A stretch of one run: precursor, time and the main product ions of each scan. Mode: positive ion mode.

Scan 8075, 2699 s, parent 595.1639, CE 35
strong (>30%): 433.172
medium (5-30%): 415.129 434.250

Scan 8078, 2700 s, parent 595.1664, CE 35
strong (>30%): 433.131
medium (5-30%): 415.144 434.073

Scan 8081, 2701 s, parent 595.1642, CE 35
strong (>30%): 433.142
medium (5-30%): 415.128 434.191

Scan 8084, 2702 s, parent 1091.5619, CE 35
strong (>30%): 439.324 597.283 615.247 764.853 944.981
medium (5-30%): 421.474 457.300 571.332 579.308 928.959

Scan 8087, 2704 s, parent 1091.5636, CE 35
strong (>30%): 439.276 615.290 764.708 945.047
medium (5-30%): 421.311 457.292 571.453 579.543 588.812 597.157

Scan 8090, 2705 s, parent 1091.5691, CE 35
strong (>30%): 439.422 597.313 615.244 764.864 945.100
medium (5-30%): 421.414 457.177 553.352 571.275 929.125

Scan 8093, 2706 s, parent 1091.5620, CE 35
strong (>30%): 421.471 439.276 597.266 615.146 945.056
medium (5-30%): 457.166 570.851 633.015 752.910 765.058

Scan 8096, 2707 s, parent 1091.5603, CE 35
strong (>30%): 615.180 945.114
medium (5-30%): 381.390 421.412 439.193 457.231 579.308 588.869 597.259 764.872

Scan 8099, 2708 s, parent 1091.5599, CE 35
strong (>30%): 439.288 615.160 945.214
medium (5-30%): 421.272 457.180 597.365 753.159 764.495 765.095 944.601

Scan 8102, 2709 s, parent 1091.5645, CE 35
strong (>30%): 615.168 945.188
medium (5-30%): 421.442 439.208 457.183 579.426 597.188 633.041 753.119 764.814

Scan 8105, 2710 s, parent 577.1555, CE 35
strong (>30%): 415.175
medium (5-30%): 416.143

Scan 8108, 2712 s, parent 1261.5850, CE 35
strong (>30%): 453.291 597.038 615.112 755.134 772.942 791.080 953.175 1115.041
medium (5-30%): 435.133 777.073

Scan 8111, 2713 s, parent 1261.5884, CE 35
strong (>30%): 597.007 615.267 755.111 773.017 790.937 953.043 1115.149
medium (5-30%): 435.341 453.411 579.217

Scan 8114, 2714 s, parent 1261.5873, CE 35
strong (>30%): 597.140 615.059 755.100 772.962 790.949 952.969 1115.028
medium (5-30%): 435.271 453.309 1099.046

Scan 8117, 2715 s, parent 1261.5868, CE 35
strong (>30%): 597.039 615.252 755.167 772.944 791.052 952.971 1115.006
medium (5-30%): 435.289 453.208 579.198

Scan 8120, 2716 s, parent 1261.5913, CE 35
strong (>30%): 597.161 614.984 755.195 772.955 791.092 953.145 1115.191
medium (5-30%): 435.254 453.221 760.898

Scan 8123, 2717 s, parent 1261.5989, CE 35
strong (>30%): 597.002 615.059 755.180 773.160 791.070 953.197 1114.986
medium (5-30%): 435.314 453.256 579.195

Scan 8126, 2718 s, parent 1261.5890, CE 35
strong (>30%): 597.060 615.129 755.133 772.753 791.125 952.997 1115.082
medium (5-30%): 435.261 453.293 1098.901

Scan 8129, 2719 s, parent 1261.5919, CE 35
strong (>30%): 453.299 597.086 615.102 755.128 773.039 790.979 952.991 1115.111
medium (5-30%): 435.338 1098.992

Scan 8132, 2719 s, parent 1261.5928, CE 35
strong (>30%): 597.162 615.094 755.176 773.065 791.017 952.981 1115.040
medium (5-30%): 435.354 453.199 777.158

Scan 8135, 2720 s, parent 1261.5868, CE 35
strong (>30%): 453.215 597.163 615.082 755.088 773.217 791.120 953.071 1115.209
medium (5-30%): 435.265 790.509

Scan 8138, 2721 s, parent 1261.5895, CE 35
strong (>30%): 596.994 615.108 755.063 773.176 790.902 952.975 1115.045
medium (5-30%): 435.330 453.359 1098.885

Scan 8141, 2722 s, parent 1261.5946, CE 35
strong (>30%): 596.982 615.130 755.055 772.958 791.028 953.085 1115.047
medium (5-30%): 435.230 453.338 579.266

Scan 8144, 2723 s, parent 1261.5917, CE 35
strong (>30%): 597.058 615.004 755.126 773.089 791.013 953.116 1115.161
medium (5-30%): 435.162 453.362 776.926

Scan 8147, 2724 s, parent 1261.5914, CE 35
strong (>30%): 597.082 614.971 755.143 773.105 791.144 953.146 1115.088
medium (5-30%): 453.223 611.213 952.438

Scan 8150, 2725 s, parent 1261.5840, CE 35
strong (>30%): 453.311 597.050 615.235 755.236 773.219 790.990 953.066 1115.158
medium (5-30%): 435.231 1099.156

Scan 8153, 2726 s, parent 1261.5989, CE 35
strong (>30%): 453.188 597.093 615.204 755.051 772.979 791.031 952.975 1115.002
medium (5-30%): 435.313 1098.931

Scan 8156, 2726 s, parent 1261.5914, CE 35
strong (>30%): 453.375 597.184 615.029 755.211 773.065 791.038 952.919 1115.047
medium (5-30%): 435.192 611.340

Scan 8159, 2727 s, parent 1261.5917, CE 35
strong (>30%): 453.288 596.961 615.223 755.046 773.023 791.006 952.958 1115.043
medium (5-30%): 435.273 1098.883

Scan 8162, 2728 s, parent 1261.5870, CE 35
strong (>30%): 453.295 597.107 615.043 755.080 773.154 791.139 953.106 1115.190
medium (5-30%): 435.254 1099.062

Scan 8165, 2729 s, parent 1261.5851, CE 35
strong (>30%): 453.257 597.113 615.143 755.088 772.977 791.110 952.922 1115.089
medium (5-30%): 435.323 1098.981

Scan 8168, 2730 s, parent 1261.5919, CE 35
strong (>30%): 453.337 597.053 615.073 755.202 773.111 790.998 953.159 1115.171
medium (5-30%): 952.520 1099.043

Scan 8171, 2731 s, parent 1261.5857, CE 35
strong (>30%): 453.350 597.067 615.239 755.147 773.003 791.085 953.036 1115.019 1211.296
medium (5-30%): 435.309

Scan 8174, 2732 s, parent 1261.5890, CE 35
strong (>30%): 453.373 597.037 615.083 755.127 772.928 791.118 952.990 1115.172 1211.305
medium (5-30%): 435.347

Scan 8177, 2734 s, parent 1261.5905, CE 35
strong (>30%): 453.269 597.036 615.141 755.223 773.017 791.121 953.073 1115.021 1211.332 1212.328

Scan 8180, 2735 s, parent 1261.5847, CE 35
strong (>30%): 597.139 615.179 755.172 773.078 791.058 953.103 1115.137 1211.274 1212.410
medium (5-30%): 453.090

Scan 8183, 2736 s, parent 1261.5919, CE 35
strong (>30%): 615.102 755.177 773.147 790.967 953.042 1115.093 1211.323 1212.367
medium (5-30%): 453.262 597.081

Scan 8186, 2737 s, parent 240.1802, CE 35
strong (>30%): 195.105
medium (5-30%): 89.076 133.027 196.098
weak (<5%): 177.039

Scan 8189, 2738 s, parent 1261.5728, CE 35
strong (>30%): 597.089 615.063 755.152 773.148 790.779 1114.990 1211.312 1212.300
medium (5-30%): 611.206 1243.507

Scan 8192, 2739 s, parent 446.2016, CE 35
strong (>30%): 428.926
medium (5-30%): 364.964 398.994 438.388
weak (<5%): 181.149 303.121 324.258 415.385 427.365 429.940

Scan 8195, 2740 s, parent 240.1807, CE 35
strong (>30%): 195.099
medium (5-30%): 132.997 196.097
weak (<5%): 89.019 177.008

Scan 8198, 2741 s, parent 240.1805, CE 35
strong (>30%): 195.100
medium (5-30%): 89.078 133.048 196.122
weak (<5%): 177.011

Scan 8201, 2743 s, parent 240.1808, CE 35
strong (>30%): 195.068
medium (5-30%): 88.942 133.113 196.132
weak (<5%): 177.166

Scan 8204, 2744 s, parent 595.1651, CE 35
strong (>30%): 433.153
medium (5-30%): 415.108 434.166 559.015 576.919
weak (<5%): 329.107 541.029 558.378 560.110 577.973

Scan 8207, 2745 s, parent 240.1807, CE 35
strong (>30%): 195.100
medium (5-30%): 88.980 133.038 196.079
weak (<5%): 177.069

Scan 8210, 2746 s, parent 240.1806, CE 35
strong (>30%): 195.107
medium (5-30%): 89.077 133.003 196.170
weak (<5%): 177.000

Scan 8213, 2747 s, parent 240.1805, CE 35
strong (>30%): 195.094
medium (5-30%): 89.106 133.069 196.175
weak (<5%): 177.015

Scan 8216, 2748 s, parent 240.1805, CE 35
strong (>30%): 195.042
medium (5-30%): 89.096 133.084 196.181
weak (<5%): 177.127

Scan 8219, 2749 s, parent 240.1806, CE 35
strong (>30%): 195.094
medium (5-30%): 89.092 132.995 196.210
weak (<5%): 177.128

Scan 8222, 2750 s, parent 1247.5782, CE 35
strong (>30%): 597.068 615.075 755.152 773.196 791.003 953.082
medium (5-30%): 453.186 1084.750 1114.835 1205.555

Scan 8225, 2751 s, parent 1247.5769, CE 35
strong (>30%): 453.299 597.070 615.023 755.224 773.362 777.250 790.995 953.072 1084.793 1205.585

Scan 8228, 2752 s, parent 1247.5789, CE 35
strong (>30%): 435.393 453.439 579.274 597.135 615.037 755.217 773.061 791.168 953.131 1085.066

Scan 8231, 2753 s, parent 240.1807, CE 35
strong (>30%): 195.094
medium (5-30%): 89.069 133.041 196.196
weak (<5%): 177.025

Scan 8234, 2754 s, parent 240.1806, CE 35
strong (>30%): 195.077
medium (5-30%): 89.099 133.068 196.121
weak (<5%): 176.992

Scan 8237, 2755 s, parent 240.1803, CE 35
strong (>30%): 195.127
medium (5-30%): 88.927 133.016 196.144
weak (<5%): 176.971

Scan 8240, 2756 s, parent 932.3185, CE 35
strong (>30%): 896.853
medium (5-30%): 309.070 325.254 557.151 589.039 619.116 648.942 866.747 896.213 898.055

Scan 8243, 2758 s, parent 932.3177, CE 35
strong (>30%): 896.850
medium (5-30%): 557.073 559.145 600.744 618.827 649.012 655.121 866.939 897.974
weak (<5%): 589.055

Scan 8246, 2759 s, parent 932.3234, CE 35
strong (>30%): 896.293 896.955
medium (5-30%): 323.219 556.877 558.992 600.947 618.990 631.102 648.938 866.878

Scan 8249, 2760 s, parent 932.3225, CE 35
strong (>30%): 896.839
medium (5-30%): 309.149 556.939 559.134 601.000 618.961 631.057 649.027 866.920
weak (<5%): 849.143

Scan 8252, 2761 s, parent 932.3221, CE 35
strong (>30%): 896.864
medium (5-30%): 291.177 308.983 323.212 557.136 559.251 588.887 601.048 649.090 866.886

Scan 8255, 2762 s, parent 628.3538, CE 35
strong (>30%): 593.174
medium (5-30%): 575.296
weak (<5%): 345.299

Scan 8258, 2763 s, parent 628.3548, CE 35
strong (>30%): 593.227
medium (5-30%): 575.226
weak (<5%): 345.257

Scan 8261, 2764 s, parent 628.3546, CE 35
strong (>30%): 593.216
medium (5-30%): 575.112
weak (<5%): 345.269

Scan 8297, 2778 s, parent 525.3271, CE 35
strong (>30%): 345.263 507.224
medium (5-30%): 363.083
weak (<5%): 327.365

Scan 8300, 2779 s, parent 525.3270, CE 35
strong (>30%): 345.265 507.233
medium (5-30%): 363.077
weak (<5%): 327.352

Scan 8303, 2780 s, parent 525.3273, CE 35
strong (>30%): 345.335 507.241
medium (5-30%): 363.088
weak (<5%): 327.283

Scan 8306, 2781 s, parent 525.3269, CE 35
strong (>30%): 345.261 507.228
medium (5-30%): 363.108
weak (<5%): 327.316

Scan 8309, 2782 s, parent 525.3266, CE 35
strong (>30%): 345.267 507.227
medium (5-30%): 363.065
weak (<5%): 327.353

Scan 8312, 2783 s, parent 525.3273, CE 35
strong (>30%): 345.243 507.258
medium (5-30%): 363.131
weak (<5%): 327.396 489.099

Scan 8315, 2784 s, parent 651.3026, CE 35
strong (>30%): 494.208 619.241 620.330
medium (5-30%): 436.265 462.121 480.001 495.144 591.173 601.165 615.307

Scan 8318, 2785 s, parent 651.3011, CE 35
strong (>30%): 494.148 619.272 620.318
medium (5-30%): 436.201 462.105 480.014 495.226 601.177 615.169
weak (<5%): 437.307

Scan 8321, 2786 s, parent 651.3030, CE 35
strong (>30%): 494.134 619.244 620.256
medium (5-30%): 337.159 436.204 462.075 480.042 495.184 601.182
weak (<5%): 615.127

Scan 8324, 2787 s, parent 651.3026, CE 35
strong (>30%): 494.123 619.191 620.181
medium (5-30%): 337.226 436.195 462.072 480.040 495.176 601.138
weak (<5%): 591.177

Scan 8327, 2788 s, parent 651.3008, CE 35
strong (>30%): 494.163 619.190 620.205
medium (5-30%): 436.237 462.103 480.085 495.216 591.190 601.190 615.206

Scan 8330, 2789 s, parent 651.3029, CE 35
strong (>30%): 494.150 619.185 620.287
medium (5-30%): 436.271 462.109 480.067 495.162 601.204 615.163
weak (<5%): 633.177

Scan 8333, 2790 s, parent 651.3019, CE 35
strong (>30%): 494.119 619.246 620.271
medium (5-30%): 337.150 436.199 462.096 479.992 495.248 601.180 615.165

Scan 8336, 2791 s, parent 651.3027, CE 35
strong (>30%): 494.160 619.219 620.287
medium (5-30%): 337.167 436.219 462.147 480.014 495.170 601.129 615.153

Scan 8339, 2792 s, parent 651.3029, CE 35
strong (>30%): 494.119 619.197 620.315
medium (5-30%): 436.243 462.074 480.079 495.180 601.217
weak (<5%): 602.272 615.262

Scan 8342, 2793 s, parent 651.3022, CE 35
strong (>30%): 494.171 619.214
medium (5-30%): 436.211 462.100 479.930 495.226 601.211 615.173 620.182
weak (<5%): 337.185

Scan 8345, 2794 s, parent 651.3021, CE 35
strong (>30%): 494.170 619.194 620.167
medium (5-30%): 436.225 437.314 462.088 480.016 495.204 601.188 615.160

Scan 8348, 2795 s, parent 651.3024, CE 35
strong (>30%): 494.132 619.180
medium (5-30%): 337.163 436.170 461.996 479.996 495.244 601.181 615.159 620.211

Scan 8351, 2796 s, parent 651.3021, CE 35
strong (>30%): 494.173 619.257 620.240
medium (5-30%): 436.197 462.108 479.942 495.258 591.168 601.169 615.162

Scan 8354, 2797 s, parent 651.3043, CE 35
strong (>30%): 494.135 619.142 620.207
medium (5-30%): 436.236 462.084 480.030 495.132 601.159 615.150
weak (<5%): 633.118

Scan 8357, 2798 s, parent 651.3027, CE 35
strong (>30%): 494.139 619.180 620.230
medium (5-30%): 436.199 462.035 480.031 495.176 591.134 601.271 615.172

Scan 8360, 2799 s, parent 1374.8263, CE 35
strong (>30%): 1277.670 1328.783 1329.579 1330.303 1357.634
medium (5-30%): 911.321 1287.498 1290.691 1331.570 1358.684

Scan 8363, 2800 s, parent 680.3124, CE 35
strong (>30%): 407.033 424.749
medium (5-30%): 203.198 231.040 388.875 406.273 504.249 633.072 661.162 663.165

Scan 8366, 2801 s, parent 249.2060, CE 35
strong (>30%): 114.966 172.989
medium (5-30%): 100.954 116.944 174.020 174.944 230.932
weak (<5%): 115.935

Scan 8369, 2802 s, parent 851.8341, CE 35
strong (>30%): 493.184 677.440 763.442 802.432 804.718 805.492 806.401 807.408 819.600 833.272

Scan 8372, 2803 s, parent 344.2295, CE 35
strong (>30%): 327.151
medium (5-30%): 328.247

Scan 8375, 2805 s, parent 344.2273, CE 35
strong (>30%): 327.199
medium (5-30%): 328.264

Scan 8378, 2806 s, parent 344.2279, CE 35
strong (>30%): 327.208
medium (5-30%): 328.161
weak (<5%): 256.228

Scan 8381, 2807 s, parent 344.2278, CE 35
strong (>30%): 327.143
medium (5-30%): 328.238
weak (<5%): 256.189

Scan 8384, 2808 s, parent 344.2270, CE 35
strong (>30%): 327.161
medium (5-30%): 256.218 328.224

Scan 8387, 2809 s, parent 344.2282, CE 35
strong (>30%): 327.185
medium (5-30%): 256.140 328.295

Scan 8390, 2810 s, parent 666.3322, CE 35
strong (>30%): 275.295 293.109 311.168 647.122
medium (5-30%): 239.216 257.151 469.190 613.030 648.072 648.735

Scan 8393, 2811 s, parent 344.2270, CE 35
strong (>30%): 327.122
medium (5-30%): 256.274 328.178
weak (<5%): 247.102

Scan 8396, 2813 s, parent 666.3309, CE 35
strong (>30%): 293.190 311.064 647.118
medium (5-30%): 257.266 275.261 469.054 473.131 630.888 648.115 648.904

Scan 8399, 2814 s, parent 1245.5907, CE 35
strong (>30%): 437.391 581.109 598.868 775.215 1099.014
medium (5-30%): 936.590 937.272 1081.227 1082.710 1209.476

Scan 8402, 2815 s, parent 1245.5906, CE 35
strong (>30%): 437.406 581.124 774.962
medium (5-30%): 455.139 598.513 599.151 1081.090 1082.465 1099.368 1209.189

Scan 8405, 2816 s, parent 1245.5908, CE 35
strong (>30%): 437.323 581.152 599.059 775.042 937.070
medium (5-30%): 743.115 1082.813 1098.901 1117.621 1207.394

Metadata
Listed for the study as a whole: Lotus japonicus, blank sample
Instrument: LTQ-FT (Thermo Fisher Scientific)
Sample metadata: tissue: flower; ecotype: MG-20; organism: Lotus japonicus
Study: Lotus japonicus flower metabolite analysis
